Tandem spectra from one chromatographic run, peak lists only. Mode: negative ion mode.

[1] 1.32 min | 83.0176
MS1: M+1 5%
41.015 999
40.008 500
41.997 214
56.000 214
64.006 214
66.007 214

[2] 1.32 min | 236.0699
79.956 999
80.964 768
82.960 592
99.009 182
176.000 182
124.006 137
136.006 137
166.012 137
41.998 91
45.992 91
59.016 91
61.988 91
88.003 91
91.055 91
94.979 91
126.031 91
192.062 91
46.998 46
73.029 46
78.916 46
81.968 46
85.029 46
96.011 46
96.960 46
98.032 46
106.976 46
111.008 46
119.974 46

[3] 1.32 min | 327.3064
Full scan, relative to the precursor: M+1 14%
122.972 999
281.287 999
59.015 666
87.009 666
99.008 666
112.996 666
185.013 666
213.146 666
229.143 666
239.237 666
253.261 666
291.199 666
71.016 333
73.031 333
80.966 333
83.048 333
123.981 333
127.056 333
131.031 333
150.019 333
173.080 333
181.123 333
183.126 333
187.043 333
197.121 333
209.084 333
221.155 333
264.960 333

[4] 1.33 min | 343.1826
283.270 999
327.156 749
59.012 500
61.986 500
74.991 500
79.958 500
80.969 500
85.033 500
97.032 500
101.023 500
124.009 500
163.066 500
255.116 500
255.239 500
283.069 500
289.188 500
316.130 500
327.289 500
87.007 250
116.928 250
119.967 250
122.981 250
125.011 250
172.081 250
173.019 250
175.028 250
183.110 250
186.022 250

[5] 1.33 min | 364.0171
122.971 999
79.956 599
80.965 599
194.010 599
119.977 400
124.006 400
159.027 400
239.981 400
316.053 400
42.001 200
61.990 200
83.021 200
94.977 200
106.986 200
116.925 200
121.992 200
134.046 200
136.009 200
161.045 200
166.024 200
187.992 200
190.100 200
218.015 200
223.977 200
252.063 200
289.181 200
304.123 200
320.111 200

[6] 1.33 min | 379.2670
122.975 999
278.100 211
283.263 211
352.148 211
163.002 169
79.956 127
152.994 127
319.046 127
94.977 85
96.960 85
137.024 85
165.015 85
179.034 85
185.061 85
223.128 85
232.034 85
239.974 85
258.015 85
259.023 85
333.080 85
361.061 85
177.016 42
181.131 42
191.004 42
195.137 42
202.993 42
205.022 42
211.136 42

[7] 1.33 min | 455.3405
122.977 999
185.118 500
243.078 500
352.137 500
411.331 500
437.102 500
61.987 250
80.966 250
99.009 250
111.042 250
113.038 250
121.069 250
124.004 250
125.041 250
147.010 250
163.012 250
183.065 250
197.121 250
213.135 250
223.105 250
246.049 250
280.985 250
289.200 250
307.177 250
311.180 250
332.081 250
379.056 250
379.201 250

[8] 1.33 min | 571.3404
275.197 999
253.091 246
535.236 125
59.012 63
116.932 63
122.980 63
491.260 63
533.258 63
543.238 63

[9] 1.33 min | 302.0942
177.067 999
244.069 337
80.966 270
78.922 202
79.958 202
197.096 202
57.975 135
61.988 135
73.040 135
115.046 135
141.067 135
153.982 135
164.109 135
172.022 135
258.045 135
275.062 135
42.000 67
81.953 67
88.007 67
96.962 67
106.979 67
119.955 67
121.992 67
122.982 67
124.014 67
129.053 67
136.085 67
149.985 67

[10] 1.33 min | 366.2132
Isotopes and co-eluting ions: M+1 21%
124.009 999
152.004 756
106.981 285
79.958 214
80.964 214
122.978 214
61.988 142
218.011 142
341.203 142
68.996 71
88.039 71
94.978 71
119.971 71
124.972 71
147.060 71
154.069 71
169.013 71
182.059 71
208.064 71
215.019 71
219.098 71
244.069 71
258.040 71
274.098 71
281.061 71
284.265 71
349.040 71

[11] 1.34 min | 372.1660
366.196 999
61.989 426
122.975 426
124.008 426
59.014 256
79.955 171
140.984 171
80.967 85
94.981 85
136.024 85
149.981 85
192.066 85
208.060 85
224.022 85
243.008 85
264.055 85
271.957 85
336.201 85
63.966 73
83.012 73
85.030 73
91.051 73
248.026 73
254.020 73
257.170 73
258.009 73
259.141 73
263.154 73

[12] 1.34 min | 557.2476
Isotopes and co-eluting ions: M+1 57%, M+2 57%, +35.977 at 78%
122.982 999
513.223 999
124.006 666
372.145 666
462.210 666
59.013 333
140.974 333
208.070 333
233.999 333
275.209 333
282.026 333
302.095 333
316.076 333
477.249 333
485.203 333
495.193 333
497.212 333
498.184 333
517.217 333
525.189 333
530.216 333
61.987 285
69.035 285
119.977 285
121.994 285
124.969 285
126.997 285
364.107 285

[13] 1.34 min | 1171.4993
509.197 999
585.211 652
481.202 238
541.223 180

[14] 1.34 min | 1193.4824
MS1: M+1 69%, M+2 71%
585.204 999
607.198 795
509.178 143
1069.553 143
1171.412 143
126.907 122
414.057 122
464.981 122
478.690 122
511.369 122
531.232 122
561.243 122
562.202 122
568.309 122
583.370 122
586.721 122
607.936 122
657.503 122
659.212 122
696.165 122
931.040 122
995.065 122
1083.455 122
1117.800 122
1118.421 122
1141.174 122
1149.792 122
1157.443 122

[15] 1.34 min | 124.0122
79.959 999
80.959 330
61.989 49

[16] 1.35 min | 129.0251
55.017 999
67.019 999
83.953 999
126.905 999
41.000 500
41.998 500
43.000 500
71.017 500
72.994 500
46.997 428
56.979 428
59.016 428
61.988 428
68.997 428
77.975 428
83.015 428
85.033 428
85.964 428
89.004 428
111.094 428

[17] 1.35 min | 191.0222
124.006 999
79.958 449

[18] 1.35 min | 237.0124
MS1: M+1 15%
124.009 999
176.002 380
80.962 240
79.962 196
150.023 185
89.028 138
59.014 133
96.047 105
111.988 43

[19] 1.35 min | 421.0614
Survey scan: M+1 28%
285.000 999
257.012 800
135.032 595
241.010 463
275.025 388
393.044 261
247.027 250
259.028 235
80.964 186
217.014 186
231.036 186
245.008 186
287.018 186
303.019 186
375.035 186
79.957 149
219.027 149
233.012 149
75.008 112
140.984 112
177.016 112
189.022 112
201.053 112
205.020 112
273.041 112
335.056 112
359.041 112
373.015 112

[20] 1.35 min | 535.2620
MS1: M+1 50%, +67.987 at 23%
491.242 999
476.224 493
463.213 112
462.201 69

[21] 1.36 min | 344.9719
124.008 999
79.958 98
176.038 98
80.964 73
122.975 73
179.111 73
283.095 73
125.016 49

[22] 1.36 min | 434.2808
124.008 999
122.977 749
154.018 749
61.990 500
374.091 500
390.194 500
80.967 250
99.005 250
121.992 250
167.020 250
196.028 250
208.993 250
240.994 250
272.024 250
286.228 250
288.042 250
402.064 250
416.124 250
252.073 214
257.021 214
259.294 214
259.895 214
262.003 214
262.108 214
263.165 214
264.096 214
283.169 214
286.121 214

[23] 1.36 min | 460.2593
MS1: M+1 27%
122.980 999
403.259 999
61.989 333
80.956 333
96.958 333
124.972 333
149.031 333
178.010 333
208.027 333
240.992 333
243.023 333
260.037 333
267.275 333
298.066 333
312.294 333
315.149 333
330.132 333
424.114 333
434.111 333
434.246 333
275.076 285
276.081 285
277.051 285
278.996 285
280.016 285
283.270 285
286.023 285
287.044 285

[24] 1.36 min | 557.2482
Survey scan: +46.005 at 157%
122.978 999
124.973 749
460.251 749
462.206 749
463.237 749
485.193 500
513.210 500
539.200 500
116.933 250
140.990 250
152.993 250
194.008 250
207.011 250
242.981 250
304.236 250
312.145 250
316.956 250
411.108 250
460.073 250
497.177 250
498.215 250
525.195 250
352.098 214
371.093 214
407.696 214
412.289 214
422.045 214
422.163 214

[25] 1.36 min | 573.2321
119.977 999
491.248 999
122.975 666
269.130 666
535.233 666
557.218 666
121.029 333
153.093 333
228.112 333
242.992 333
275.209 333
316.941 333
448.190 333
462.179 333
469.303 333
477.193 333
493.243 333
501.155 333
514.207 333
537.225 333
557.473 333
409.239 285
411.080 285
419.131 285
425.360 285
426.236 285
433.128 285
437.264 285

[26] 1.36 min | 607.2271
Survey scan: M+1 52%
531.174 999
509.197 769
122.975 266
99.008 133
547.235 133
79.960 89
119.980 89
147.010 89
159.031 89
206.009 89
243.019 89
268.939 89
297.164 89
462.203 89
481.186 89
503.190 89
525.189 89
532.207 89
533.261 89
563.222 89
564.179 89
571.214 89
61.986 44
80.964 44
153.985 44
180.007 44
191.012 44
241.001 44

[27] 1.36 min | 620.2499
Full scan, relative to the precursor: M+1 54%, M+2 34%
122.974 999
557.221 370
607.184 370
531.187 277
140.985 185
159.034 185
501.215 185
503.199 185
509.181 185
535.243 185
544.205 185
61.990 92
177.009 92
264.043 92
268.932 92
312.126 92
462.209 92
473.171 92
480.216 92
485.187 92
499.204 92
500.222 92
516.217 92
534.245 92
543.130 92
558.210 92
563.218 92
564.176 92

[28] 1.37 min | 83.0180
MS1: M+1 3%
41.016 999
40.009 749
41.997 500
65.996 250
65.017 214
66.959 214

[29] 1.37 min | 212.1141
80.964 999
79.958 711
59.014 409
122.978 409
179.994 409
96.012 327
136.006 327
106.983 245
42.000 164
81.950 164
94.981 164
96.962 164
124.009 164
141.005 164
194.020 164
45.994 82
61.992 82
63.993 82
64.968 82
72.004 82
83.947 82
92.052 82
93.970 82
98.000 82
99.008 82
106.017 82
115.086 82
116.082 82

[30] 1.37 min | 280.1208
124.008 999
79.958 559
122.974 336
172.078 336
80.970 224
82.961 224
99.010 224
106.978 224
126.009 224
207.049 224
250.113 224
272.064 224
59.016 112
61.990 112
66.009 112
69.000 112
96.958 112
119.018 112
121.037 112
134.033 112
135.975 112
146.029 112
149.036 112
152.010 112
161.043 112
164.058 112
176.051 112
178.005 112

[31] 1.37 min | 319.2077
239.002 999
124.008 538
61.989 166
80.964 100
147.032 100
171.107 100
201.103 100
237.001 100
292.142 100
63.963 66
79.956 66
83.052 66
89.022 66
96.962 66
122.975 66
129.018 66

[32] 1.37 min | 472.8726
124.008 999
122.974 308
79.962 103
150.023 103
239.004 103
255.147 103
282.129 103
325.190 103
94.981 51
124.970 51
126.014 51
127.073 51
159.038 51
165.082 51
180.000 51
180.989 51
194.059 51
236.995 51
243.025 51
273.054 51
280.230 51
292.145 51
313.202 51
319.237 51
324.957 51
391.174 51
399.116 51
429.098 51

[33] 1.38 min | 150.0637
42.001 999
58.030 69
63.966 69
79.955 69

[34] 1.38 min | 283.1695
239.167 999
247.132 204
265.142 204
79.956 163
124.009 163
221.155 163
80.964 122
176.004 122
83.051 82
85.033 82
91.061 82
94.982 82
114.015 82
122.981 82
125.011 82
139.116 82
150.028 82
42.000 41
43.003 41
57.034 41
59.017 41
61.990 41
63.963 41
71.014 41
73.032 41
75.010 41
89.020 41
96.966 41

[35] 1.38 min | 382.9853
347.257 999
122.975 456
283.268 456
124.006 274
59.016 182
79.959 182
80.964 182
236.999 182
239.167 182
325.192 182
365.091 182
365.271 182
61.991 91
94.981 91
96.956 91
106.985 91
112.997 91
124.973 91
127.078 91
141.015 91
150.026 91
176.002 91
183.103 91
187.997 91
189.012 91
190.996 91
193.009 91
202.047 91

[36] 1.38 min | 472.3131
124.007 999
122.975 491
61.991 245
279.233 245
428.318 245
454.156 245
79.953 123
80.960 123
94.979 123
96.962 123
116.928 123
119.977 123
150.022 123
153.980 123
159.037 123
166.021 123
180.938 123
199.048 123
204.001 123
232.066 123
234.012 123
259.048 123
260.062 123
266.068 123
293.108 123
310.080 123
347.270 123
365.250 123

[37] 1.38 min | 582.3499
301.216 999
122.980 407
79.955 204
416.158 204
428.321 204
472.196 204
564.232 204
74.029 102
112.953 102
123.979 102
159.030 102
194.004 102
272.063 102
325.182 102
417.154 102
436.154 102
457.237 102
458.214 102
491.247 102
492.251 102
502.266 102
520.231 102
535.249 102
536.234 102
538.231 102
548.247 102
549.248 102
366.182 87

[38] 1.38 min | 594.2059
122.975 999
79.953 666
140.982 666
490.276 666
534.254 666
535.158 666
548.224 666
550.184 666
550.309 666
558.229 666
61.989 333
119.980 333
233.995 333
267.054 333
301.209 333
476.233 333
506.226 333
507.141 333
522.146 333
582.168 333
435.168 285
437.164 285
446.994 285
448.032 285
448.216 285
452.346 285
460.298 285
465.177 285

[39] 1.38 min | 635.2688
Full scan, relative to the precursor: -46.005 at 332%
122.972 999
329.152 333
531.147 333
532.226 333
535.161 333
550.161 333
551.216 333
555.146 333
558.236 333
589.225 333
591.205 333
593.223 333
617.211 333
121.026 285
443.300 285
457.102 285
490.911 285
497.193 285
499.153 285
504.221 285
510.104 285
512.417 285
514.226 285
515.166 285
518.217 285
522.188 285
529.215 285
542.157 285

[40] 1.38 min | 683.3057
535.229 999
147.008 224
491.238 224
122.980 149
533.241 149
536.247 149
607.190 149
99.012 75
119.946 75
230.011 75
531.193 75
534.264 75
555.126 75
563.218 75
615.195 75
623.146 75
635.127 75
647.211 75
665.221 75
488.234 64
489.275 64
492.185 64
499.159 64
517.871 64
519.263 64
528.139 64
535.613 64
537.312 64

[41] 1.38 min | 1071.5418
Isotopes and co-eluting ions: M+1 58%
535.239 999
536.231 400
537.234 200
563.224 200
230.054 171
274.242 171
281.143 171
344.901 171
491.232 171
532.223 171
533.621 171
534.228 171
559.229 171
585.227 171
595.281 171
603.066 171
639.288 171
683.144 171
683.398 171
689.226 171
692.173 171
700.223 171
719.109 171
805.980 171

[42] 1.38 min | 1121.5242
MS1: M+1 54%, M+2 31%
585.210 999
535.223 167
586.223 83
587.224 83
481.201 42
509.200 42
541.225 42
585.040 42
585.550 42
1071.510 42

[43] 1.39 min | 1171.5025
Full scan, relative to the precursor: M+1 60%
585.206 999
509.200 50
541.235 50
586.210 50

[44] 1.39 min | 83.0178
40.012 999
41.016 999
68.003 500
55.020 428
66.004 428

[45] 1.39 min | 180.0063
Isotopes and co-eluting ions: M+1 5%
79.956 999
80.965 614
106.985 211
96.962 169
42.000 127
45.997 127
58.028 85
59.014 85
60.017 85
72.014 85
88.044 85
113.036 85
121.053 85
121.991 85
152.010 85
162.023 85
61.989 42
79.010 42
94.974 42
108.044 42
133.981 42
135.045 42
153.048 42

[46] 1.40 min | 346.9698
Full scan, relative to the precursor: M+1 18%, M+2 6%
124.009 999
79.956 58
122.975 44

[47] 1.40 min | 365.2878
79.960 999
124.006 999
347.262 999
61.990 666
83.015 666
122.980 666
159.030 666
59.014 333
80.966 333
96.956 333
107.046 333
115.040 333
125.014 333
127.000 333
143.028 333
155.061 333
156.067 333
167.114 333
185.080 333
187.137 333
189.041 333
195.043 333
207.110 333
209.157 333
215.111 333
219.041 333
231.104 333
259.206 333

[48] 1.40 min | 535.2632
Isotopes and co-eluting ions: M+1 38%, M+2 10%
491.244 999
476.226 492
462.200 112
448.177 54
463.203 40

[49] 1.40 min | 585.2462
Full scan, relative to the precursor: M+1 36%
509.197 999
481.198 154
541.228 95

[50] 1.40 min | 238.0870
124.009 999
79.956 332
106.980 170
152.007 118
80.964 108
125.013 69
177.003 52

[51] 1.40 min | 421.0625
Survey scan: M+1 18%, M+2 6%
257.007 999
241.014 770
285.004 697
217.014 313
135.032 255
375.042 244
393.041 238
303.014 235
205.012 201
287.022 199
245.005 191
247.026 185
231.025 174
229.013 141
259.021 141
275.020 141
315.007 141
122.978 113
219.031 113
299.023 113
343.009 113
89.029 85
202.993 85
273.036 85
289.040 85
317.036 85
333.034 85
335.037 85

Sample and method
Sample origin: Haliotis discus hannai
Instrument: ABI Sciex 5600 TripleTOF
Study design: Juvenile Pacific abalone were acclimated at 10 °C or 30 °C for 62 days, then exposed to acute 31 °C heat stress. Hepatopancreas metabolomes were compared before and after heat exposure to study metabolic adaptation to heat.
Run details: acclimation: 30 °C for 62 days; method: negative ion mode, HILIC; material: hepatopancreas; treatment: 31 °C acute heat for 3 hours; heat exposure: group H exposure to 31°C for 3hours
Title: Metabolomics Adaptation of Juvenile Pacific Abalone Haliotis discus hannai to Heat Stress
